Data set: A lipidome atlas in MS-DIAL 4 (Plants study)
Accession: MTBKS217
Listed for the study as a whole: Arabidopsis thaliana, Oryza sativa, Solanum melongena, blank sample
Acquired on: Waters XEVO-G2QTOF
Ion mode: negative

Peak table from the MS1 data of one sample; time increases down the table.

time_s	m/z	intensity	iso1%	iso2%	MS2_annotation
210	827.5019	1.5e3	63	51
210	613.4283	1.0e3	44	-
210	789.4879	7.7e2	-	-
211	761.4953	7.6e2	-	-
211	705.4523	5.8e3	41	10
211	738.5116	5.4e3	61	18
211	950.6303	9.8e2	-	-
211	865.5179	4.7e3	46	24
211	800.5432	1.8e3	34	-
211	729.4736	1.4e3	44	-
212	971.5525	2.5e3	67	64
212	623.4547	2.2e3	55	11
212	1049.5666	1.4e3	-	-
212	1033.5445	1.4e3	-	-
213	1095.5557	6.8e3	67	31
213	998.5733	5.5e3	51	19
213	767.4929	1.5e3	56	21
213	787.4996	9.7e2	-	-
213	981.8568	7.4e2	-	-
215	815.4991	2.0e5	52	21
215	981.5800	1.8e5	60	23
215	996.5998	3.5e3	50	-
215	935.5778	2.7e3	-	-
215	777.4896	9.4e2	-	-
217	741.4719	9.2e4	46	-
217	841.5143	1.2e4	-	-
217	831.5034	1.2e4	52	-
217	822.5295	9.8e3	-	-
217	1574.9811	1.3e3	-	-
219	858.5177	2.2e3	-	-
220	805.5095	4.1e3	55	-
220	735.4813	3.2e3	-	-
220	957.5787	2.2e3	-	-
220	795.4827	8.0e2	-	-
221	743.4875	6.9e4	45	-	C40H72O10P-
221	1487.9820	6.9e3	92	39
221	843.4151	4.1e3	50	-
221	791.4950	3.3e3	59	-
221	841.4546	3.1e3	-	-
221	669.4552	1.1e3	-	-
